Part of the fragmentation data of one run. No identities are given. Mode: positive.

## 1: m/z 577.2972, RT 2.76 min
**>20%** 127.084; 155.079; 252.130; 403.211; 500.262
**<20%** 70.064; 98.058; 126.053; 128.088; 156.081; 167.115; 195.109; 213.119; 224.136; 226.115; 253.133; 323.166; 349.180; 354.686; 355.188; 403.713; 404.213; 451.736; 452.238; 452.740; 454.232; 479.227; 483.257; 496.253; 500.763; 501.264; 548.285; 549.287; 551.282; 552.285; 577.293

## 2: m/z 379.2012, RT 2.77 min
**>20%** 120.079; 140.079; 197.100; 232.136; 305.154; 379.201
**<20%** 70.064; 95.059; 100.049; 110.070; 112.085; 113.070; 115.085; 116.069; 121.081; 124.085; 127.085; 129.098; 138.062; 152.079; 155.079; 158.090; 166.084; 169.105; 172.105; 173.089; 175.116; 198.086; 198.102; 214.126; 215.110; 223.153; 233.138; 262.150; 263.132; 285.121

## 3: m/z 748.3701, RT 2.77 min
**>20%** 70.064; 101.070; 126.053; 127.084; 129.100; 155.079; 195.109; 226.115; 244.125; 252.129; 283.135; 283.171; 300.124; 380.221; 477.270; 598.813; 599.314; 623.338; 720.388; 748.368
**<20%** 147.074; 167.115; 172.068; 186.084; 198.120; 245.128; 266.109; 283.098; 349.181; 380.191; 526.287; 574.321; 582.250; 599.814; 624.340; 721.391

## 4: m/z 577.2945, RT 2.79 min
**>20%** 70.064; 126.053; 127.084; 155.078; 244.124; 252.128
**<20%** 98.058; 115.084; 128.086; 129.099; 147.073; 156.081; 167.114; 186.120; 195.108; 213.118; 224.135; 226.114; 283.134; 283.170; 323.164; 349.178; 354.685; 380.219; 381.222; 403.210; 403.711; 451.735; 452.237; 454.230; 477.268; 500.259; 500.760; 526.284; 551.282; 577.290

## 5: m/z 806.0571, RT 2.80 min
**>20%** 70.064; 126.052; 127.084; 138.052; 155.078; 204.082; 226.113; 244.124; 283.134; 309.113; 327.123; 380.220; 384.143; 749.036
**<20%** 84.043; 115.085; 129.099; 147.073; 168.062; 186.074; 195.108; 198.119; 252.128; 283.169; 385.145; 437.168; 477.270; 481.192; 574.321; 578.242; 623.333; 720.387; 748.702; 749.371; 749.704; 806.055

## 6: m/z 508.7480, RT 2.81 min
**>20%** 70.064; 127.084; 141.099; 155.078; 169.093; 213.118; 226.113; 244.124; 283.132; 354.168; 451.217
**<20%** 115.084; 116.068; 126.052; 129.100; 147.072; 186.120; 195.109; 198.118; 214.121; 227.114; 243.139; 252.128; 266.108; 266.143; 270.138; 283.168; 323.163; 337.143; 340.190; 380.185; 380.219; 423.225; 477.233; 494.258; 495.249

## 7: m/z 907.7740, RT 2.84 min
**>20%** 157.093; 244.123; 380.217; 457.745; 598.807; 623.333; 720.382; 907.774
**<20%** 70.064; 126.052; 127.083; 129.098; 147.073; 155.077; 185.087; 195.107; 226.112; 245.126; 252.128; 283.133; 283.168; 381.222; 409.221; 458.247; 467.247; 477.266; 526.282; 574.316; 599.309; 599.809; 624.335; 721.384; 762.858; 763.357; 817.434; 818.433

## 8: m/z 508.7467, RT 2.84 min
**>20%** 70.064; 126.052; 127.083; 129.099; 141.099; 155.077; 169.092; 195.108; 213.118; 226.112; 243.138; 244.122; 283.133; 354.167; 380.216; 451.215
**<20%** 98.058; 115.084; 116.067; 147.073; 167.112; 186.119; 197.087; 214.120; 252.128; 266.106; 266.142; 270.138; 283.168; 323.163; 326.173; 340.189; 380.185; 423.222; 494.258; 495.247

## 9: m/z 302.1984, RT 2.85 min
**>20%** 86.094; 120.077; 136.072; 157.129; 197.097
**<20%** 84.077; 87.098; 91.053; 95.054; 110.067; 112.086; 113.069; 115.083; 118.084; 119.046; 123.042; 127.083; 129.100; 130.083; 137.074; 138.061; 140.078; 155.077; 156.072; 158.133; 165.049; 167.085; 172.103; 173.124; 180.072; 185.100; 185.125; 185.159; 198.101; 214.125; 231.165

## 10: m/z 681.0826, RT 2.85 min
**>20%** 70.064; 126.052; 127.083; 129.099; 155.077; 157.093; 167.114; 185.087; 186.118; 195.107; 226.112; 244.122; 245.107; 252.127; 283.132; 283.169; 360.695; 380.217; 381.221; 409.220; 457.744; 477.266; 526.281; 623.331; 624.336; 679.323
**<20%** 98.057; 115.084; 147.073; 198.118; 266.107; 312.169; 349.177; 409.719; 458.245; 574.317

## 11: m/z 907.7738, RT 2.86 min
**>20%** 155.077; 157.093; 185.087; 226.112; 244.122; 283.132; 283.167; 380.217; 457.745; 477.265; 598.805; 623.331; 720.380; 817.430; 907.773
**<20%** 70.064; 126.052; 127.083; 129.099; 147.072; 195.107; 245.125; 252.127; 381.221; 409.218; 458.246; 467.247; 526.282; 574.316; 599.307; 624.337; 662.337; 721.383; 762.859; 763.357; 818.435

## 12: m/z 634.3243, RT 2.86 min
**>20%** 70.063; 126.051; 127.083; 129.098; 141.098; 155.077; 157.092; 169.092; 186.118; 195.107; 213.118; 226.112; 244.121; 283.132; 283.168; 354.204; 380.215
**<20%** 84.079; 98.058; 115.083; 167.113; 185.087; 198.117; 243.138; 252.127; 266.105; 323.164; 380.187; 403.206; 451.253; 464.243; 477.237; 500.257; 548.283; 610.314; 611.309

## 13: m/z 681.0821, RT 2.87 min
**>20%** 70.064; 115.083; 126.052; 127.083; 129.099; 155.077; 157.093; 167.113; 185.086; 186.118; 195.107; 226.111; 244.121; 245.106; 252.126; 266.106; 283.132; 283.169; 380.217; 384.140; 477.235; 477.263; 623.330; 624.333; 679.322
**<20%** 98.057; 101.068; 198.119; 323.162; 349.176; 360.694; 381.222; 409.218; 457.744; 526.281; 662.342

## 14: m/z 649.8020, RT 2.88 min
**>20%** 70.063; 98.057; 101.068; 115.083; 126.051; 127.083; 129.099; 155.077; 167.115; 186.118; 195.107; 203.097; 213.117; 226.111; 244.122; 245.106; 252.128; 266.105; 283.132; 283.168; 309.108; 327.120; 380.216; 381.219; 384.141; 458.235; 477.267; 527.267; 624.316
**<20%** 110.068; 186.081; 198.118; 235.074; 508.260; 578.243; 623.331

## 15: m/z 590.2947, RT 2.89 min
**>20%** 70.064; 244.123; 266.107; 283.169; 335.163; 363.157; 380.219
**<20%** 98.058; 126.052; 127.084; 129.099; 147.073; 155.078; 167.114; 183.072; 186.119; 195.109; 213.118; 226.114; 238.112; 252.127; 267.110; 283.135; 310.168; 312.170; 336.166; 360.697; 364.161; 381.222; 407.218; 409.220; 457.745; 460.207; 477.270; 526.284; 574.320

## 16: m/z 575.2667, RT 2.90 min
**>20%** 155.078; 213.118; 266.107; 310.168; 335.163
**<20%** 70.064; 98.058; 110.070; 126.052; 127.084; 129.099; 157.130; 167.113; 183.072; 195.109; 214.122; 226.113; 238.112; 243.103; 244.123; 252.128; 257.155; 267.110; 283.132; 283.170; 285.149; 311.170; 328.187; 336.167; 356.185; 363.158; 364.161; 380.218; 403.210; 407.217; 408.221

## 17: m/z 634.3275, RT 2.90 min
**>20%** 70.064; 115.084; 126.051; 127.083; 129.099; 141.100; 155.078; 157.093; 167.113; 169.093; 186.119; 195.108; 198.119; 213.119; 226.113; 244.123; 252.128; 266.106; 283.133; 283.169; 323.164; 380.183; 380.219
**<20%** 84.042; 84.079; 98.058; 147.073; 209.087; 238.113; 310.168; 354.168; 354.205; 366.203; 407.211; 464.247; 477.235

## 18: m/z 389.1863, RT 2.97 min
**>20%** 116.072; 120.082; 130.067; 132.082; 156.083; 159.094; 170.062; 203.105
**<20%** 70.067; 117.074; 131.071; 136.078; 142.066; 144.083; 157.083; 158.087; 160.097; 167.083; 171.064; 174.092; 183.094; 184.078; 185.094; 186.094; 187.089; 201.105; 204.105; 213.089; 228.115; 229.100; 231.115; 246.126; 249.126; 257.095; 274.122; 344.163

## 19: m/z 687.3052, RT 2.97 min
**>20%** 136.077; 248.091; 249.163; 277.158; 279.101; 411.156
**<20%** 70.067; 86.098; 115.088; 126.056; 127.088; 129.104; 133.063; 137.081; 155.083; 198.126; 213.054; 213.125; 226.122; 230.080; 231.063; 233.096; 250.166; 251.105; 252.108; 278.161; 280.104; 283.143; 392.185; 393.143; 394.130; 412.158; 440.222; 524.238; 555.249; 687.305

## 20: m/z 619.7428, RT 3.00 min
**>20%** 70.067; 84.046; 86.099; 148.063; 155.084; 181.064; 183.117; 195.117; 198.091; 209.059; 213.128; 226.087; 226.124; 228.139; 244.098; 294.150; 299.094; 301.155; 310.109; 310.182; 311.179; 328.119; 339.172; 345.146; 356.116; 359.127; 391.169; 407.236; 408.194; 412.190; 444.216; 504.290; 540.015; 542.221; 559.246; 582.262

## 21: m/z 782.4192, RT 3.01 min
**>20%** 115.089; 127.089; 155.084; 226.123; 297.161; 354.184; 451.274; 610.342; 610.676; 648.321; 708.390
**<20%** 70.067; 126.057; 141.105; 169.100; 186.127; 195.116; 198.128; 227.125; 244.134; 252.139; 266.155; 283.145; 323.178; 337.157; 354.218; 403.226; 420.230; 451.754; 452.273; 464.265; 494.244; 611.011; 611.342; 649.325; 709.392

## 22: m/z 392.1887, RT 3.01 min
**>20%** 116.073; 120.083; 186.095; 201.128; 231.117; 249.128
**<20%** 70.066; 72.082; 84.047; 84.082; 86.098; 102.057; 103.057; 110.075; 112.089; 121.087; 129.105; 136.078; 138.094; 156.106; 166.089; 168.081; 178.125; 180.143; 183.116; 187.103; 196.136; 202.130; 204.107; 214.147; 215.150; 232.119; 250.131; 263.147; 337.221; 338.220

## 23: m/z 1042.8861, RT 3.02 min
**>20%** 155.084; 1042.886
**<20%** 127.089; 156.086; 213.127; 226.122; 252.139; 266.155; 297.161; 323.178; 354.184; 354.219; 420.231; 451.272; 452.272; 477.252; 494.246; 534.274; 548.807; 631.294; 648.321; 649.323; 689.874; 690.375; 805.441; 902.495; 915.007; 915.508; 916.008; 991.195; 991.529; 991.863; 992.197; 999.547; 1001.495; 1002.494

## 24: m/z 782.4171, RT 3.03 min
**>20%** 115.088; 127.089; 155.084; 226.122; 297.160; 354.183; 451.273; 610.340; 610.675; 648.320
**<20%** 70.067; 141.105; 169.100; 186.127; 195.116; 198.127; 213.126; 227.125; 243.149; 244.134; 252.138; 266.154; 283.145; 323.176; 337.156; 354.219; 403.226; 452.273; 464.264; 477.252; 494.243; 611.007; 611.341; 649.324; 708.387; 709.393

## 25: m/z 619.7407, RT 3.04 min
**>20%** 86.098; 126.057; 148.063; 155.084; 181.064; 195.116; 213.127; 226.086; 226.121; 227.071; 228.139; 294.150; 310.182; 323.176; 328.119; 391.167; 407.235; 408.240; 409.178; 412.190; 438.240; 444.213; 454.199; 477.997; 504.288; 540.012
**<20%** 84.046; 183.115; 199.074; 201.126; 211.148; 244.096; 340.157; 345.147; 505.292; 559.242

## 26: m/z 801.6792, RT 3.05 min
**>20%** 70.067; 126.056; 127.088; 155.083; 183.152; 195.115; 226.122; 244.132; 252.137; 349.191; 354.181; 354.217; 394.711; 450.226; 451.270; 514.256; 514.757; 520.266; 548.324; 624.007; 656.024; 656.357; 656.692; 657.026; 674.332; 748.392
**<20%** 98.062; 115.088; 167.120; 186.126; 337.154; 423.219; 464.260; 512.787; 562.782; 623.671

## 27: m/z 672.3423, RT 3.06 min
**>20%** 155.084; 213.125; 226.121; 266.117; 310.180; 335.175; 363.170; 407.233; 504.286
**<20%** 70.067; 115.088; 126.056; 127.088; 129.104; 167.120; 186.126; 195.115; 238.120; 244.132; 252.136; 267.120; 299.175; 311.183; 336.177; 347.702; 354.183; 354.216; 364.172; 396.227; 408.234; 432.229; 451.271; 460.224; 505.289; 548.322; 597.338

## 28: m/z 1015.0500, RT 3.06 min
**>20%** 155.084; 244.132; 548.325; 791.448; 1015.047
**<20%** 70.066; 127.089; 129.105; 147.078; 195.116; 213.127; 226.121; 252.138; 266.116; 335.176; 349.191; 354.181; 363.170; 363.203; 389.187; 448.260; 451.271; 476.255; 533.280; 549.327; 657.306; 674.334; 694.393; 777.365; 792.450; 889.480; 937.510; 938.010; 938.511; 939.012; 1001.586

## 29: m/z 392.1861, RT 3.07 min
**>20%** 116.073; 120.083; 186.093; 231.115; 249.126
**<20%** 70.067; 84.046; 84.083; 86.097; 102.056; 103.056; 110.072; 117.076; 121.084; 122.061; 129.102; 136.078; 140.108; 178.126; 180.140; 204.103; 214.146; 215.143; 216.091; 217.094; 230.106; 232.114; 240.091; 241.092; 246.103; 250.130; 259.114; 263.145; 300.112; 337.214; 338.220

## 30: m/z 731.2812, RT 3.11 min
**>20%** 175.120; 199.072; 304.163; 400.148; 428.142; 433.205; 548.232; 549.236; 556.201; 661.316; 662.319; 682.292; 682.794
**<20%** 115.051; 158.093; 202.083; 230.078; 242.078; 266.115; 286.104; 299.100; 314.099; 327.130; 382.137; 410.132; 434.209; 442.159; 445.169; 538.189; 539.176; 625.271; 673.288; 673.785; 683.296; 703.268; 731.280

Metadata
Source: Homo sapiens
Acquired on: maXis
Study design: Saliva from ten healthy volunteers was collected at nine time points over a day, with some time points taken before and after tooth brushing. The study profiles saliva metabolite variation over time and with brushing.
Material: saliva
Treatment: before tooth brushing
Extract: methanol
Time: time point 8
Data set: SEED - Saliva Metabolomics
Repository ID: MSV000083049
